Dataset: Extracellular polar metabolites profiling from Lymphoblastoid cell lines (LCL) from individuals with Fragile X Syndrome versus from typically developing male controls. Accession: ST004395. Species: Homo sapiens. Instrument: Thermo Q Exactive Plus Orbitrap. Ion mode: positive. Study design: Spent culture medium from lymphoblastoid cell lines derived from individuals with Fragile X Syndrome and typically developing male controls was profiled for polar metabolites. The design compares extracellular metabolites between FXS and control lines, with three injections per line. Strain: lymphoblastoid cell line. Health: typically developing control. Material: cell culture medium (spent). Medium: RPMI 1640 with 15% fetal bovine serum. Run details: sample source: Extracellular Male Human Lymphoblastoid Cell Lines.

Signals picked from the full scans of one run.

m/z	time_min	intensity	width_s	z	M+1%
88.076	11.95	5.1e6	25	-	-
161.128	11.95	2.1e6	18	1	8
74.097	12.05	1.1e7	9	-	-
123.040	12.05	1.1e6	19	-	-
104.107	12.07	1.7e6	36	-	-
160.075	12.14	7.3e5	48	1	13
128.953	12.14	5.4e5	39	-	-
74.097	12.19	1.1e7	7	-	-
123.040	12.26	1.1e6	7	-	-
130.086	12.34	1.7e6	6	-	-
84.081	12.36	1.9e6	6	-	-
123.040	12.39	1.0e6	7	-	-
116.071	12.41	1.4e6	6	-	-
133.097	12.46	1.3e6	23	-	-
84.081	12.51	8.7e6	7	-	-
116.071	12.51	1.6e6	9	-	-
129.102	12.51	1.0e6	9	-	-
88.076	12.53	5.7e6	41	-	-
169.094	12.53	7.4e5	17	-	-
74.097	12.56	1.2e7	15	1	5
84.081	12.56	1.1e7	12	1	6
191.102	12.56	1.2e6	19	1	9
90.092	12.56	6.0e5	51	-	-
147.113	12.58	3.1e7	16	1	0
130.086	12.58	2.4e7	16	1	6
115.123	12.58	1.6e6	93	-	-
129.102	12.58	1.3e6	16	1	7
234.077	12.58	5.3e5	32	-	-
148.116	12.60	2.0e6	19	1	7
191.076	12.63	1.0e6	22	-	-
75.100	12.63	6.0e5	7	-	-
123.040	12.77	1.1e6	22	1	14
74.097	12.82	1.2e7	6	-	-
130.097	12.82	4.7e5	7	-	-
84.081	12.92	1.2e6	10	-	-
116.071	12.92	1.2e6	9	-	-
158.092	12.97	1.6e6	10	-	-
130.097	12.99	1.7e6	10	-	-
88.076	13.02	5.8e6	16	-	-
116.071	13.02	3.8e6	14	1	5
147.076	13.02	2.0e6	6	-	-
104.107	13.02	1.6e6	10	-	-
130.050	13.02	1.5e6	6	-	-
118.086	13.02	1.4e6	6	1	8
111.092	13.02	1.2e6	144	-	-
175.112	13.02	1.1e6	25	-	-
132.077	13.02	1.0e6	7	-	-
100.112	13.02	4.7e5	7	1	10
70.066	13.04	7.3e5	13	-	-
74.097	13.06	1.3e7	23	1	5
171.149	13.06	2.6e6	128	-	-
176.116	13.06	2.3e6	26	1	6
158.092	13.06	2.1e6	19	1	8
349.230	13.06	1.6e6	17	1	12
371.212	13.06	1.6e6	20	-	-
175.119	13.09	1.6e8	26	1	7
219.108	13.09	4.2e6	20	1	7
386.206	13.09	8.0e5	27	-	-
88.076	13.11	6.0e6	6	-	-
197.101	13.11	2.2e6	33	-	-
130.097	13.11	2.0e6	14	1	5
132.077	13.11	5.9e5	6	-	-
139.123	13.11	5.0e5	102	-	-
175.111	13.14	1.2e6	25	-	-
90.092	13.14	6.2e5	39	-	-
177.123	13.18	6.2e5	26	-	-
219.082	13.21	7.8e5	36	-	-
70.066	13.21	6.5e5	10	-	-
74.097	13.30	1.3e7	19	1	5
127.098	13.38	5.4e5	20	1	8
171.149	13.47	2.5e6	9	-	-
74.097	13.55	1.3e7	29	-	-
189.134	13.57	1.4e6	20	1	8
112.087	13.60	1.3e6	20	-	-
127.098	13.62	5.1e5	92	-	-
88.076	13.67	6.1e6	35	-	-
75.100	13.67	6.7e5	20	-	-
90.092	13.79	6.1e5	19	-	-
112.087	13.81	1.2e6	20	-	-
88.076	13.89	6.0e6	10	-	-
74.097	13.99	1.3e7	19	-	-
74.097	14.06	1.4e7	16	-	-
88.076	14.06	5.9e6	10	-	-
88.076	14.11	6.1e6	12	-	-
112.087	14.11	9.6e5	50	-	-
171.149	14.13	2.6e6	25	-	-
123.040	14.28	1.4e6	90	-	-
72.081	14.30	1.0e6	18	-	-
74.097	14.38	1.3e7	6	-	-
123.040	14.38	1.4e6	9	1	14
125.071	14.40	4.7e5	9	-	-
125.071	14.64	4.7e5	15	-	-
171.149	14.67	2.6e6	34	-	-
74.097	14.69	1.3e7	7	-	-
72.081	14.69	9.8e5	15	-	-
123.040	14.77	1.5e6	25	-	-
72.081	14.86	9.7e5	12	-	-
125.071	14.86	4.6e5	16	-	-
123.040	14.91	1.4e6	10	-	-
74.097	15.06	1.3e7	19	-	-
72.081	15.08	9.5e5	13	-	-
88.076	15.13	6.3e6	7	-	-
171.149	15.13	2.7e6	26	-	-
123.040	15.13	1.5e6	19	1	13
125.071	15.13	5.0e5	20	-	-
74.097	15.16	1.4e7	10	-	-
72.081	15.18	9.3e5	9	-	-
128.954	15.20	8.9e5	113	-	-
88.076	15.30	6.1e6	10	-	-
171.149	15.30	2.7e6	9	-	-
72.081	15.33	9.2e5	7	-	-
88.076	15.45	5.9e6	10	-	-
72.081	15.55	9.1e5	25	-	-
74.097	15.57	1.4e7	26	-	-
128.954	15.57	9.2e5	35	-	-
125.071	15.57	5.4e5	10	-	-
171.149	15.69	2.8e6	23	-	-
125.071	15.69	5.1e5	22	-	-
88.076	15.77	6.3e6	25	-	-
74.097	15.81	1.2e7	6	-	-
123.040	15.81	1.5e6	35	-	-
74.097	16.11	1.4e7	6	-	-
88.076	16.13	6.3e6	19	-	-
74.097	16.25	1.4e7	12	-	-
88.076	16.25	6.3e6	15	-	-
